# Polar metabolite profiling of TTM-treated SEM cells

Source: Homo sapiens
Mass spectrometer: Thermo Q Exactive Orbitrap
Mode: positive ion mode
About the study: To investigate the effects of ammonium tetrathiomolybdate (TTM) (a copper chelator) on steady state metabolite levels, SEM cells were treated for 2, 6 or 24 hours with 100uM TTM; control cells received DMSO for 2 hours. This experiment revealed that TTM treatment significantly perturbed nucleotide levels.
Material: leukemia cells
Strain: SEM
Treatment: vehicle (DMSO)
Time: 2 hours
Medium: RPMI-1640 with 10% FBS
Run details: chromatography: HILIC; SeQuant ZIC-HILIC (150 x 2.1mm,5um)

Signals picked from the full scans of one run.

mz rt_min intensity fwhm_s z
332.348 2.60 1.5e5 12 -
403.306 2.60 1.3e5 31 -
165.114 2.60 1.1e5 27 -
181.026 2.62 1.5e5 16 -
432.041 2.62 1.0e5 16 -
273.124 2.62 1.0e5 14 -
214.144 2.62 9.7e4 21 -
110.060 2.63 3.9e5 42 -
261.121 2.63 1.1e5 14 -
154.087 2.65 2.2e5 61 -
761.995 2.65 1.5e5 23 -
227.184 2.65 1.0e5 13 -
177.066 2.67 4.8e5 38 -
168.123 2.67 3.8e5 37 -
170.101 2.67 3.6e5 24 -
152.100 2.67 1.5e5 17 -
224.029 2.67 1.0e5 7 -
349.111 2.69 3.1e5 47 -
183.113 2.69 2.5e5 45 -
211.145 2.69 1.4e5 30 -
156.102 2.69 1.2e5 46 -
188.129 2.69 1.0e5 7 -
169.069 2.69 9.7e4 5 -
365.208 2.69 9.7e4 10 -
151.087 2.71 4.2e5 38 -
89.060 2.71 2.5e5 32 -
157.050 2.71 1.9e5 19 -
352.061 2.71 1.4e5 21 -
124.064 2.71 1.1e5 13 -
133.076 2.71 9.7e4 15 -
96.045 2.73 5.2e5 19 -
157.061 2.73 4.7e5 19 -
268.961 2.73 4.1e5 32 -
182.093 2.73 3.7e5 25 -
91.055 2.73 3.7e5 59 -
298.098 2.73 3.5e5 21 -
208.155 2.73 2.5e5 19 -
130.087 2.73 2.4e5 49 -
303.135 2.73 1.6e5 23 -
196.134 2.73 1.3e5 9 -
199.145 2.73 1.2e5 25 -
206.139 2.73 1.2e5 13 -
235.072 2.73 1.1e5 7 -
120.045 2.73 1.1e5 8 -
195.114 2.73 1.1e5 21 -
227.140 2.73 1.1e5 8 -
284.207 2.73 9.5e4 16 -
227.067 2.73 8.7e4 6 -
270.149 2.75 7.8e5 52 -
234.077 2.75 6.0e5 83 -
100.076 2.75 3.2e5 61 -
197.129 2.75 2.1e5 24 -
324.085 2.75 1.4e5 38 -
314.181 2.75 1.2e5 19 -
140.107 2.75 9.7e4 9 -
163.087 2.77 1.4e5 25 -
284.935 2.77 1.1e5 19 -
155.073 2.79 1.6e5 19 -
297.193 2.79 1.0e5 14 -
257.150 2.79 9.9e4 12 -
904.593 2.79 8.7e4 7 -
154.045 2.81 2.2e5 115 -
89.108 2.81 1.9e5 103 -
343.006 2.81 1.8e5 21 -
114.111 2.81 1.8e5 81 -
122.060 2.81 1.5e5 29 -
174.055 2.81 1.2e5 12 -
235.119 2.81 1.1e5 9 -
171.186 2.81 9.7e4 9 -
202.181 2.83 9.2e5 58 -
108.068 2.83 5.7e5 21 -
159.077 2.83 5.5e5 16 -
156.079 2.83 4.7e5 20 -
170.118 2.83 3.0e5 113 -
226.119 2.83 2.9e5 19 -
355.064 2.83 2.8e5 23 -
90.055 2.83 2.7e5 20 -
116.144 2.83 2.3e5 129 -
166.087 2.83 2.2e5 24 -
120.048 2.83 2.0e5 14 -
304.282 2.83 1.6e5 42 -
80.021 2.83 1.6e5 14 -
213.124 2.83 1.6e5 30 -
96.081 2.83 1.6e5 59 -
119.090 2.83 1.4e5 58 -
136.040 2.83 1.4e5 50 -
512.417 2.83 1.1e5 17 -
157.036 2.83 1.0e5 6 -
496.422 2.83 1.0e5 8 -
128.144 2.83 1.0e5 17 -
189.066 2.83 9.8e4 9 -
196.061 2.85 4.4e5 53 -
178.098 2.85 4.2e5 23 -
180.066 2.85 4.1e5 47 -
72.081 2.85 3.1e5 105 -
184.097 2.85 2.3e5 32 -
255.171 2.85 1.8e5 23 -
164.082 2.85 1.7e5 28 -
188.129 2.85 1.5e5 13 -
431.385 2.85 1.3e5 53 -
75.056 2.85 9.0e4 8 -
222.077 2.87 1.6e5 32 -
167.093 2.87 1.4e5 15 -
268.082 2.87 1.2e5 15 -
236.092 2.87 1.1e5 8 -
112.040 2.87 1.1e5 17 -
181.098 2.89 2.4e5 57 -
140.082 2.89 2.2e5 19 -
200.056 2.89 1.9e5 19 -
185.064 2.89 1.8e5 20 -
253.129 2.89 1.7e5 14 -
219.077 2.89 1.4e5 8 -
218.082 2.89 1.1e5 8 -
140.090 2.89 1.1e5 12 -
187.108 2.90 7.0e5 28 -
141.103 2.90 3.4e5 20 -
142.123 2.90 1.4e5 32 -
174.113 2.92 1.2e5 15 -
176.140 2.92 1.1e5 19 -
97.040 2.92 1.0e5 6 -
112.095 2.94 1.9e5 65 -
504.889 2.94 1.4e5 10 -
212.238 2.94 9.2e4 12 -
146.981 2.96 1.5e5 69 -
223.108 2.96 1.3e5 42 -
570.459 2.96 1.1e5 10 -
224.056 2.98 2.4e5 17 -
87.092 2.98 2.0e5 112 -
252.189 2.98 1.1e5 14 -
156.102 2.98 1.1e5 12 -
246.170 3.00 6.6e5 20 -
498.881 3.00 5.0e5 18 -
207.077 3.00 2.4e5 28 -
518.978 3.00 1.8e5 15 -
196.109 3.00 1.4e5 19 -
693.994 3.00 1.2e5 6 -
319.129 3.00 1.1e5 10 -
128.071 3.00 1.0e5 10 -
248.113 3.00 9.9e4 8 -
190.098 3.02 2.8e5 21 -
156.150 3.02 2.1e5 97 -
279.098 3.02 1.2e5 13 -
97.076 3.04 4.8e5 14 -
193.098 3.04 1.3e5 38 -
115.076 3.04 9.3e4 12 -
253.119 3.06 1.3e5 27 -
199.108 3.08 6.3e5 36 -
187.072 3.08 4.2e5 22 -
108.045 3.08 3.7e5 16 -
505.983 3.08 3.0e5 20 -
284.197 3.08 2.8e5 38 -
193.061 3.08 2.3e5 24 -
117.114 3.08 1.7e5 15 -
170.045 3.10 7.7e5 20 -
90.092 3.10 1.7e5 86 -
233.093 3.10 1.4e5 34 -
184.109 3.10 1.4e5 14 -
210.197 3.12 2.9e5 84 -
472.917 3.12 2.4e5 13 -
452.396 3.12 1.6e5 90 -
484.903 3.12 1.5e5 10 -
381.022 3.12 1.5e5 12 -
794.569 3.12 1.5e5 14 -
483.910 3.12 1.2e5 16 -
808.587 3.14 6.3e5 38 -
834.602 3.14 3.9e5 34 -
769.559 3.14 3.2e5 31 -
229.119 3.14 2.8e5 53 -
242.285 3.14 2.6e5 67 -
904.593 3.14 2.3e5 22 -
344.098 3.14 2.0e5 28 -
408.369 3.14 1.5e5 27 -
246.098 3.14 1.5e5 20 -
347.145 3.15 8.4e5 14 1
790.563 3.15 6.6e5 29 1
700.573 3.15 2.2e5 24 -
249.087 3.15 1.9e5 40 -
906.607 3.15 1.8e5 23 -
218.066 3.15 1.7e5 15 -
756.554 3.15 1.6e5 7 -
414.007 3.15 1.5e5 12 -
223.072 3.15 1.5e5 15 -
793.559 3.15 1.5e5 8 -
241.155 3.15 1.4e5 82 -
403.306 3.15 1.3e5 9 -
311.074 3.17 7.7e5 12 -
482.907 3.17 7.0e5 33 -
766.538 3.17 3.5e5 24 1
241.119 3.17 2.7e5 60 -
281.114 3.17 2.7e5 53 -
910.852 3.17 2.6e5 21 -
204.124 3.17 2.3e5 29 -
230.066 3.17 2.2e5 14 -
748.579 3.17 1.9e5 15 -
116.107 3.17 1.8e5 56 -
836.544 3.17 1.5e5 10 -
213.124 3.19 1.4e5 10 -
663.455 3.19 1.3e5 21 -
343.131 3.21 5.5e5 16 -
367.044 3.21 4.1e5 18 -
192.082 3.21 2.4e5 9 -
157.134 3.21 1.7e5 75 -
208.082 3.23 9.2e5 16 -
532.016 3.23 6.6e5 23 1
289.066 3.23 6.1e5 17 -
208.109 3.23 3.5e5 20 -
441.272 3.23 3.1e5 134 -
900.861 3.23 2.2e5 16 -
194.093 3.23 1.8e5 21 -
194.045 3.23 1.6e5 45 -
759.574 3.25 8.8e5 33 -
193.078 3.25 7.8e5 15 -
209.093 3.25 7.3e5 53 -
811.606 3.25 4.7e5 32 -
782.571 3.25 4.4e5 30 -
724.529 3.25 4.3e5 17 -
706.539 3.25 4.2e5 33 -
770.569 3.25 4.0e5 25 -
832.587 3.25 3.6e5 26 1
745.559 3.25 3.4e5 36 -
217.119 3.25 3.1e5 16 -
377.164 3.25 3.1e5 14 -
297.109 3.25 2.7e5 44 -
194.081 3.25 2.4e5 56 -
383.219 3.25 2.2e5 64 -
835.605 3.25 2.2e5 30 -
132.102 3.25 2.1e5 63 -
84.509 3.25 1.9e5 30 -
780.554 3.25 1.7e5 10 -
627.536 3.25 1.4e5 10 -
263.070 3.27 4.1e5 25 -
119.061 3.27 3.8e5 31 -
718.539 3.27 3.5e5 31 -
172.117 3.27 3.3e5 104 -
905.896 3.27 3.0e5 21 -
730.540 3.27 3.0e5 31 -
282.098 3.27 2.4e5 34 -
91.054 3.27 2.3e5 14 -
435.317 3.27 2.2e5 22 -
421.319 3.27 2.1e5 36 -
775.606 3.27 1.9e5 7 -
288.070 3.27 1.8e5 22 -
704.524 3.27 1.7e5 10 -
172.097 3.27 1.6e5 42 -
895.855 3.27 1.5e5 6 -
794.606 3.27 1.4e5 10 -
778.575 3.29 3.1e5 25 -
315.123 3.29 3.0e5 28 -
311.034 3.29 2.5e5 31 -
157.170 3.29 2.2e5 43 -
166.050 3.29 2.2e5 67 -
159.150 3.29 1.9e5 99 -
311.124 3.29 1.7e5 21 -
731.608 3.29 1.4e5 17 -
309.109 3.29 1.2e5 32 -
784.587 3.31 8.7e5 31 1
599.059 3.31 7.3e5 22 1
382.071 3.31 7.3e5 31 -
881.879 3.31 5.0e5 15 -
185.104 3.31 4.3e5 28 -
211.108 3.31 4.1e5 26 -
809.590 3.31 3.9e5 36 -
171.085 3.31 3.5e5 20 -
357.130 3.31 3.5e5 30 -
896.851 3.31 2.4e5 13 -
113.065 3.31 2.2e5 13 -
771.574 3.31 2.2e5 22 -
164.071 3.31 1.9e5 53 -
184.074 3.31 1.9e5 18 -
112.040 3.31 1.9e5 13 -
528.912 3.31 1.5e5 15 -
300.202 3.31 1.5e5 8 -
742.540 3.31 1.5e5 5 -
111.056 3.33 8.2e5 18 -
662.023 3.33 7.6e5 21 -
152.071 3.33 6.5e5 59 -
459.995 3.33 5.6e5 21 -
750.544 3.33 3.9e5 30 -
545.060 3.33 3.8e5 20 -
806.571 3.33 3.2e5 28 -
135.056 3.33 2.1e5 34 -
797.626 3.33 1.9e5 10 -
725.533 3.33 1.7e5 23 -
109.040 3.33 1.5e5 7 -
175.123 3.33 1.5e5 13 -
113.066 3.35 5.7e5 8 -
211.089 3.35 4.9e5 26 -
354.076 3.35 4.8e5 18 -
270.316 3.35 3.9e5 57 -
548.012 3.35 2.5e5 24 -
142.087 3.35 2.1e5 37 -
154.074 3.35 2.0e5 17 -
122.060 3.35 2.0e5 26 -
254.103 3.35 1.9e5 36 -
208.061 3.35 1.8e5 45 -
269.175 3.35 1.8e5 17 -
731.579 3.35 1.5e5 18 -
136.022 3.35 1.5e5 43 -
87.623 3.35 1.4e5 28 -
97.101 3.35 1.3e5 14 -
109.076 3.37 9.2e5 26 -
285.109 3.37 7.7e5 31 -
894.854 3.37 6.3e5 15 -
453.934 3.37 4.8e5 17 -
783.574 3.37 2.9e5 20 -
469.909 3.37 2.8e5 21 -
882.875 3.37 2.2e5 15 -
332.150 3.37 2.1e5 32 -
313.176 3.37 1.9e5 31 -
773.589 3.37 1.8e5 25 -
214.108 3.37 1.8e5 36 -
422.979 3.37 1.7e5 24 -
293.089 3.37 1.6e5 15 -
311.186 3.37 1.6e5 18 -
82.053 3.37 1.2e5 8 -
434.314 3.38 7.6e5 33 -
754.575 3.38 4.6e5 30 -
210.077 3.38 4.0e5 97 -
120.066 3.38 3.7e5 56 -
238.071 3.38 2.8e5 63 -
207.018 3.38 2.7e5 121 -
776.559 3.38 2.5e5 28 -
185.106 3.38 2.4e5 24 -
193.002 3.38 2.2e5 87 -
143.155 3.38 2.1e5 74 -
97.102 3.38 1.7e5 14 -
800.617 3.38 1.6e5 18 -
213.124 3.38 1.5e5 7 -
87.400 3.38 1.5e5 29 -
150.055 3.40 5.2e5 28 -
147.056 3.40 3.5e5 13 -
237.087 3.40 3.5e5 59 -
86.060 3.40 3.2e5 33 -
488.009 3.40 3.2e5 22 -
272.077 3.40 3.0e5 33 -
242.114 3.40 2.6e5 63 -
100.112 3.40 2.1e5 91 -
123.092 3.40 2.1e5 23 -
522.357 3.40 1.9e5 22 -
101.071 3.40 1.9e5 20 -
224.103 3.40 1.9e5 37 -
680.481 3.40 1.7e5 20 -
90.092 3.40 1.7e5 24 -
258.117 3.40 1.6e5 30 -
84.508 3.40 1.6e5 55 -
169.061 3.40 1.5e5 14 -
140.082 3.40 1.4e5 13 -
113.074 3.42 8.6e5 21 -
523.957 3.42 7.9e5 26 1
104.071 3.42 7.8e5 78 -
267.098 3.42 4.2e5 32 -
753.564 3.42 3.9e5 28 -
772.585 3.42 3.4e5 34 -
346.071 3.42 2.8e5 26 -
212.104 3.42 2.5e5 53 -
836.615 3.42 2.5e5 28 -
118.123 3.42 2.2e5 39 -
116.071 3.42 2.1e5 30 -
513.087 3.42 2.0e5 20 -
400.245 3.42 1.9e5 32 -
192.066 3.42 1.6e5 51 -
113.079 3.42 1.4e5 8 -
280.082 3.42 1.4e5 13 -
222.077 3.42 1.3e5 11 -
87.399 3.42 1.3e5 31 -
255.098 3.44 4.1e5 33 -
449.982 3.44 3.2e5 29 -
153.103 3.44 1.6e5 10 -
234.134 3.46 3.2e5 33 -
877.919 3.46 2.4e5 18 -
254.066 3.46 2.2e5 76 -
112.095 3.46 2.0e5 5 -
663.455 3.46 1.8e5 9 -
450.974 3.46 1.6e5 21 -
846.907 3.48 7.2e5 15 1
122.072 3.48 6.9e5 16 -
412.937 3.48 4.7e5 22 -
445.937 3.48 4.2e5 28 -
226.071 3.48 3.5e5 54 -
175.080 3.48 3.5e5 18 -
176.071 3.48 3.4e5 21 -
114.055 3.48 2.9e5 15 -
260.113 3.48 2.5e5 15 -
224.092 3.48 2.5e5 51 -
111.494 3.48 2.4e5 36 -
176.082 3.48 2.4e5 13 -
525.953 3.48 1.8e5 18 -
524.373 3.48 1.8e5 18 -
248.077 3.48 1.7e5 29 -
271.319 3.48 1.6e5 8 -
240.143 3.48 1.5e5 22 -
157.134 3.48 1.3e5 13 -
214.072 3.50 8.2e5 73 -
270.098 3.50 3.2e5 66 -
355.064 3.50 3.2e5 21 -
264.079 3.50 2.7e5 22 -
252.087 3.50 2.3e5 69 -
569.961 3.50 2.0e5 29 2
253.082 3.50 1.8e5 13 -
265.082 3.50 1.6e5 38 -
